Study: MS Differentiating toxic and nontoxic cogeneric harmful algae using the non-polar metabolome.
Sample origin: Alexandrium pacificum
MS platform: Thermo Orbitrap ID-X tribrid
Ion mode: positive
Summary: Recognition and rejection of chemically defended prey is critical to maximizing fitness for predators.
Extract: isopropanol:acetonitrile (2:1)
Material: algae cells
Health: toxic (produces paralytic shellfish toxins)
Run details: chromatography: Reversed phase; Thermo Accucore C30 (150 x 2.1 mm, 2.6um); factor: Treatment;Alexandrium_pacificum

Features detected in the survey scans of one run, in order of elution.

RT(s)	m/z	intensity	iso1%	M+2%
136	816.490	2.8e6	45	-
136	640.515	2.7e6	55	-
136	469.389	2.6e6	36	-
136	393.373	2.4e6	-	-
136	696.541	2.3e6	49	-
136	848.631	1.7e6	-	-
136	580.494	1.7e6	-	-
136	497.420	1.5e6	-	-
136	644.510	1.5e6	-	-
136	570.379	1.4e6	-	-
136	461.399	1.4e6	-	-
136	507.404	1.4e6	-	-
136	696.505	1.3e6	-	-
136	358.295	9.4e5	-	-
136	814.604	8.8e5	-	-
137	394.353	4.6e6	20	-
137	524.467	4.1e6	46	-
137	598.504	3.4e6	43	-
137	437.363	3.2e6	-	-
137	381.420	3.2e6	-	-
137	377.326	3.1e6	-	-
137	654.531	2.9e6	-	-
137	552.462	2.7e6	-	-
137	670.525	2.6e6	50	-
137	684.541	2.6e6	-	-
137	804.605	2.5e6	47	-
137	628.515	2.5e6	46	-
137	399.308	2.4e6	-	-
137	756.562	1.8e6	-	-
137	724.573	1.5e6	-	-
137	505.425	1.4e6	-	-
137	812.589	1.2e6	-	-
137	800.589	1.2e6	-	-
137	537.415	1.1e6	-	-
137	727.591	1.0e6	-	-
137	854.599	9.8e5	-	-
137	722.557	8.0e5	-	-
137	830.599	7.4e5	-	-
137	549.451	7.1e5	-	-
137	760.578	3.3e6	40	-
137	532.421	2.3e6	-	-
137	786.537	1.1e6	-	-
137	856.615	9.5e5	-	-
137	539.431	9.4e5	-	-
137	711.560	9.2e5	-	-
137	611.544	8.2e5	-	-
137	713.576	7.9e5	-	-
137	838.641	7.6e5	-	-
138	333.300	2.0e6	-	-
138	361.310	1.4e6	-	-
138	583.513	1.4e6	-	-
138	643.497	1.4e6	-	-
138	466.425	7.6e5	-	-
138	1008.589	4.7e6	58	24
138	818.505	3.7e6	54	-
138	409.368	3.5e6	33	-
138	716.552	3.5e6	49	-
138	596.489	3.0e6	44	-
138	509.420	2.9e6	37	-
138	351.326	2.7e6	-	-
138	686.520	2.5e6	-	-
138	698.557	1.9e6	-	-
138	350.327	1.6e6	-	-
138	658.525	1.3e6	-	-
138	655.534	1.2e6	-	-
138	744.562	1.2e6	-	-
138	438.394	1.1e6	-	-
138	616.515	1.0e6	-	-
138	622.504	9.4e5	-	-
138	636.556	8.0e5	-	-
138	755.586	7.7e5	-	-
139	714.390	4.4e6	32	-
139	444.405	3.8e6	22	-
139	784.468	2.3e6	39	-
139	642.530	1.8e6	-	-
139	697.363	1.8e6	-	-
139	666.531	1.8e6	-	-
139	798.483	1.8e6	-	-
139	990.579	1.5e6	-	-
139	566.478	1.5e6	-	-
139	472.436	1.4e6	-	-
139	800.494	1.3e6	-	-
139	553.446	1.2e6	-	-
139	677.481	1.2e6	-	-
139	363.326	1.1e6	-	-
139	700.573	9.8e5	-	-
139	827.608	7.8e5	-	-
139	502.410	7.3e5	-	-
139	653.555	7.3e5	-	-
139	370.368	3.8e6	-	-
139	458.384	2.9e6	-	-
139	633.455	1.6e6	-	-
139	782.614	1.4e6	-	-
139	620.392	1.3e6	-	-
139	543.481	1.1e6	-	-
139	721.508	1.1e6	-	-
139	727.555	1.0e6	-	-
139	992.594	8.5e5	-	-
139	896.646	7.6e5	-	-
140	398.399	3.5e6	-	-
140	614.499	2.4e6	38	-
140	600.483	2.2e6	-	-
140	585.492	1.8e6	-	-
140	838.546	1.6e6	-	-
140	680.546	1.3e6	-	-
140	365.341	1.3e6	-	-
140	508.472	1.2e6	-	-
140	511.399	1.1e6	-	-
140	758.578	1.1e6	-	-
140	494.803	1.1e6	-	-
140	824.625	1.0e6	-	-
140	585.455	9.4e5	-	-
140	772.594	8.7e5	-	-
140	407.388	8.7e5	-	-
140	624.447	4.4e6	39	-
140	610.504	3.1e6	-	-
140	624.520	2.5e6	44	-
140	710.557	2.2e6	-	-
140	589.429	2.1e6	-	-
140	523.436	1.9e6	-	-
140	754.583	1.8e6	-	-
140	608.525	1.1e6	-	-
140	519.441	1.0e6	-	-
140	568.530	1.0e6	-	-
140	582.546	9.0e5	-	-
140	725.576	8.5e5	-	-
140	968.665	8.0e5	-	-
140	595.513	7.8e5	-	-
140	614.535	7.4e5	-	-
141	542.478	3.2e6	-	-
141	706.489	2.5e6	42	-
141	555.481	1.9e6	-	-
141	383.352	1.2e6	-	-
141	752.567	1.1e6	-	-
141	757.566	9.3e5	-	-
141	341.247	9.0e5	-	-
141	595.493	8.9e5	-	-
141	638.572	8.9e5	-	-
141	488.395	8.7e5	-	-
141	459.387	8.7e5	-	-
141	487.419	8.6e5	-	-
141	529.466	7.9e5	-	-
142	584.489	3.9e6	-	-
142	545.402	2.7e6	-	-
142	514.447	2.6e6	43	-
142	726.552	2.0e6	-	-
142	685.545	1.3e6	-	-
142	441.394	1.3e6	-	-
142	796.594	1.3e6	-	-
142	878.599	1.2e6	-	-
142	521.420	1.1e6	-	-
142	924.639	1.0e6	-	-
142	581.478	8.5e5	-	-
142	794.578	7.3e5	-	-
142	538.483	3.3e6	-	-
142	912.620	2.1e6	-	-
142	682.562	2.0e6	-	-
142	405.373	1.8e6	-	-
142	720.505	1.3e6	-	-
142	480.413	1.1e6	-	-
142	880.614	9.9e5	-	-
143	501.376	4.4e6	-	-
143	524.504	4.2e6	28	-
143	570.473	4.0e6	-	-
143	846.573	2.1e6	-	-
143	740.567	1.8e6	60	-
143	455.410	9.6e5	-	-
143	838.641	8.8e5	-	-
143	842.636	8.5e5	-	-
143	419.388	1.1e6	-	-
143	792.561	7.5e5	-	-
144	325.310	2.6e6	-	-
144	437.399	2.3e6	35	-
144	864.583	1.8e6	-	-
144	673.502	1.6e6	-	-
144	449.399	1.6e6	-	-
144	375.326	1.3e6	-	-
144	844.521	1.3e6	84	-
144	670.510	1.2e6	-	-
144	686.574	4.6e6	41	-
144	704.584	4.0e6	35	-
144	519.402	2.5e6	-	-
144	603.460	2.4e6	-	-
144	575.428	2.3e6	48	-
144	589.444	2.3e6	46	-
144	631.455	2.3e6	-	-
144	495.441	2.3e6	37	-
144	493.425	2.3e6	-	-
144	340.394	2.1e6	-	-
144	545.418	2.1e6	-	-
144	435.383	2.1e6	-	-
144	561.413	2.1e6	-	-
144	489.392	2.0e6	-	-
144	617.475	1.9e6	-	-
144	447.345	1.8e6	-	-
144	591.460	1.8e6	-	-
144	675.466	1.8e6	-	-
144	505.387	1.7e6	-	-
144	577.444	1.7e6	-	-
144	573.413	1.6e6	-	-
